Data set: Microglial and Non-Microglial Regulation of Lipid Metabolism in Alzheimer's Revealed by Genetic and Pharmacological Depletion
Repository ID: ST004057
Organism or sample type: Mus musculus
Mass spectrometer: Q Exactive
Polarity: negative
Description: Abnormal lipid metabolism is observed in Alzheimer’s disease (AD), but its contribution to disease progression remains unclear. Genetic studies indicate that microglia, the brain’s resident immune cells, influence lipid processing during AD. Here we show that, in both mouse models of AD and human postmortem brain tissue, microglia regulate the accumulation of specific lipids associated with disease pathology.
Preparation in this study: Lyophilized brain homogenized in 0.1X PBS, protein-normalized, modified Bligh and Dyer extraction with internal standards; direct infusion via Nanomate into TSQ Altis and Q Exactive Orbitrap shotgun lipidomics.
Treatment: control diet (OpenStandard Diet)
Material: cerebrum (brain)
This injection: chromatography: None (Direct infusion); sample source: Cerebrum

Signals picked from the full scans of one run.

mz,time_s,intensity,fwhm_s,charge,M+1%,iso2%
860.542,74,1.8e4,10,-,-,-
833.608,74,1.8e4,7,-,-,-
827.516,74,1.7e4,7,-,-,-
626.966,74,1.7e4,2,-,-,-
724.964,74,1.7e4,6,-,-,-
840.952,74,1.6e4,7,-,-,-
786.391,74,1.6e4,4,-,-,-
574.330,74,1.5e4,4,-,-,-
721.500,76,5.1e4,6,-,-,-
735.476,76,5.1e4,3,-,-,-
747.476,76,5.1e4,10,-,-,-
710.372,76,4.3e4,9,-,-,-
759.476,76,3.0e4,6,-,-,-
826.555,76,3.0e4,6,-,-,-
608.950,76,3.0e4,8,-,-,-
723.454,76,2.9e4,6,-,-,-
784.985,76,2.9e4,9,-,-,-
826.513,76,2.9e4,6,-,-,-
767.935,76,2.8e4,4,-,-,-
736.438,76,2.8e4,8,-,-,-
843.591,76,2.5e4,4,-,-,-
973.834,76,2.4e4,11,-,-,-
774.961,76,2.4e4,8,-,-,-
886.937,76,2.3e4,5,-,-,-
990.921,76,2.2e4,6,-,-,-
920.940,76,2.2e4,4,-,-,-
940.827,76,2.1e4,4,-,-,-
749.407,76,2.1e4,6,-,-,-
585.471,76,2.0e4,12,-,-,-
704.958,76,2.0e4,7,-,-,-
776.957,76,1.9e4,6,-,-,-
918.944,76,1.8e4,5,-,-,-
722.969,76,1.8e4,2,-,-,-
659.383,76,1.7e4,8,-,-,-
892.945,76,1.6e4,4,-,-,-
578.649,76,1.7e4,7,-,-,-
600.704,77,2.5e4,8,-,-,-
618.764,77,2.0e4,3,-,-,-
746.485,78,5.1e4,4,-,-,-
983.809,78,4.5e4,9,-,-,-
758.931,78,4.1e4,3,-,-,-
777.561,78,3.9e4,3,-,-,-
787.565,78,3.6e4,4,-,-,-
678.463,78,3.2e4,6,-,-,-
831.535,78,3.1e4,4,-,-,-
593.448,78,2.9e4,13,-,-,-
835.563,78,2.8e4,8,-,-,-
776.436,78,2.6e4,6,-,-,-
854.589,78,2.4e4,4,-,-,-
845.562,78,2.3e4,6,-,-,-
591.949,78,2.3e4,7,-,-,-
871.946,78,2.3e4,11,-,-,-
691.525,78,2.2e4,4,-,-,-
650.941,78,2.2e4,5,-,-,-
948.859,78,2.1e4,10,-,-,-
740.382,78,2.1e4,4,-,-,-
786.391,78,2.1e4,3,-,-,-
759.977,78,2.0e4,6,-,-,-
824.938,78,2.0e4,4,-,-,-
933.920,78,1.9e4,5,-,-,-
736.949,78,1.7e4,7,-,-,-
712.438,78,1.7e4,6,-,-,-
740.939,78,1.7e4,4,-,-,-
759.937,79,4.0e4,3,-,-,-
598.707,79,2.6e4,10,-,-,-
588.678,79,2.4e4,4,-,-,-
911.556,79,2.3e4,4,-,-,-
580.646,79,2.1e4,4,-,-,-
603.249,79,1.9e4,4,-,-,-
817.932,79,1.8e4,4,-,-,-
760.984,80,5.1e4,3,-,-,-
575.945,80,5.1e4,7,2,55,-
747.977,80,5.0e4,3,-,-,-
822.524,80,4.9e4,3,-,-,-
890.929,80,3.8e4,3,-,-,-
610.449,80,3.6e4,6,-,-,-
726.438,80,3.4e4,5,-,-,-
558.953,80,3.3e4,6,-,-,-
818.530,80,3.2e4,4,-,-,-
751.503,80,3.0e4,3,-,-,-
784.483,80,2.9e4,2,-,-,-
700.937,80,2.8e4,3,-,-,-
736.390,80,2.7e4,3,-,-,-
676.440,80,2.7e4,17,-,-,-
876.427,80,2.5e4,4,-,-,-
872.838,80,2.4e4,3,-,-,-
750.934,80,2.4e4,10,-,-,-
670.957,80,2.4e4,7,-,-,-
847.529,80,2.3e4,11,-,-,-
868.560,80,2.2e4,3,-,-,-
574.974,80,2.1e4,5,-,-,-
841.925,80,2.1e4,8,-,-,-
556.315,80,2.1e4,5,-,-,-
700.498,80,2.0e4,4,-,-,-
791.937,80,1.7e4,9,-,-,-
574.955,80,1.6e4,5,-,-,-
906.923,80,1.6e4,4,-,-,-
634.335,83,1.8e4,6,-,-,-
640.946,83,1.5e4,5,-,-,-
761.948,83,1.4e4,7,-,-,-
593.406,83,1.4e4,6,-,-,-
626.966,83,1.4e4,14,-,-,-
626.443,83,1.4e4,5,-,-,-
780.528,83,1.2e4,7,-,-,-
990.921,84,1.3e4,2,-,-,-
596.709,84,9.2e3,7,-,-,-
893.534,84,1.6e4,8,-,-,-
602.507,84,1.4e4,6,-,-,-
745.555,84,1.4e4,4,-,-,-
840.952,84,1.3e4,7,-,-,-
674.967,84,1.2e4,7,-,-,-
761.993,85,5.4e4,3,-,-,-
737.994,85,5.0e4,2,-,-,-
773.490,85,3.3e4,3,-,-,-
759.977,85,2.1e4,3,-,-,-
784.483,85,2.1e4,6,2,97,-
780.948,85,1.3e4,4,-,-,-
724.447,85,1.3e4,10,-,-,-
888.848,85,1.2e4,6,-,-,-
723.475,85,2.6e4,5,-,-,-
887.475,85,2.0e4,4,-,-,-
880.501,85,2.0e4,4,-,-,-
728.511,85,1.8e4,5,-,-,-
876.584,85,1.4e4,6,-,-,-
679.075,85,1.4e4,4,-,-,-
576.970,85,1.3e4,5,-,-,-
776.957,85,1.3e4,5,-,-,-
758.495,85,1.2e4,3,-,-,-
824.958,89,1.4e4,9,-,-,-
573.289,89,1.2e4,9,-,-,-
659.383,89,1.2e4,6,-,-,-
724.482,89,5.7e4,2,-,-,-
886.603,89,5.5e4,3,-,-,-
780.515,89,5.3e4,3,-,-,-
786.562,89,5.3e4,4,-,-,-
758.531,89,5.2e4,3,-,-,-
778.556,89,5.0e4,3,-,-,-
772.483,89,4.9e4,3,1,78,-
840.562,89,4.7e4,3,-,-,-
735.475,89,4.7e4,3,2,81,-
812.535,89,4.7e4,2,-,-,-
785.550,89,4.7e4,3,-,-,-
747.476,89,4.5e4,3,2,74,-
727.507,89,4.3e4,3,2,123,-
764.521,89,4.3e4,3,-,-,-
840.528,89,4.2e4,4,-,-,-
575.945,89,4.2e4,3,-,-,-
760.484,89,4.1e4,3,2,97,-
834.559,89,4.1e4,4,-,-,-
774.526,89,4.0e4,3,-,-,-
600.510,89,4.0e4,3,-,-,-
836.574,89,3.7e4,3,1,54,-
629.372,89,3.5e4,3,-,-,-
617.944,89,3.4e4,3,-,-,-
936.839,89,3.0e4,3,-,-,-
796.510,89,2.9e4,3,-,-,-
801.544,89,2.9e4,3,-,-,-
856.507,89,2.8e4,4,-,-,-
750.934,89,2.6e4,4,-,-,-
860.634,89,2.4e4,3,-,-,-
784.484,89,2.4e4,3,1,70,-
821.544,89,2.4e4,6,-,-,-
727.001,89,2.3e4,4,-,-,-
818.528,89,2.3e4,3,-,-,-
986.929,89,2.3e4,3,-,-,-
842.948,89,2.2e4,10,-,-,-
582.281,89,2.2e4,3,-,-,-
807.547,89,2.1e4,7,-,-,-
892.484,89,2.1e4,12,-,-,-
723.475,89,2.1e4,4,2,99,-
892.615,89,2.0e4,3,-,-,-
786.935,89,2.0e4,3,-,-,-
858.943,89,2.0e4,7,-,-,-
861.591,89,1.9e4,3,-,-,-
574.974,89,1.9e4,4,-,-,-
782.495,89,1.8e4,4,-,-,-
823.528,89,1.8e4,4,-,-,-
795.514,89,1.8e4,14,-,-,-
598.494,89,1.7e4,3,-,-,-
814.594,89,1.7e4,6,-,-,-
870.619,89,1.7e4,4,-,-,-
658.442,89,1.7e4,6,-,-,-
713.491,89,1.6e4,3,-,-,-
736.948,89,1.6e4,6,-,-,-
553.184,89,1.6e4,4,-,-,-
817.931,89,1.6e4,5,-,-,-
940.826,89,1.5e4,6,-,-,-
808.946,89,1.5e4,3,-,-,-
656.443,89,1.5e4,12,-,-,-
865.570,89,1.4e4,3,-,-,-
744.433,89,1.4e4,4,-,-,-
831.592,89,1.4e4,4,-,-,-
620.918,89,1.4e4,3,-,-,-
848.634,89,1.4e4,5,-,-,-
758.968,89,1.3e4,3,2,130,-
855.498,89,1.3e4,8,-,-,-
623.465,89,1.3e4,7,-,-,-
608.960,89,1.3e4,4,-,-,-
968.941,90,3.6e4,3,-,-,-
770.525,90,3.6e4,3,-,-,-
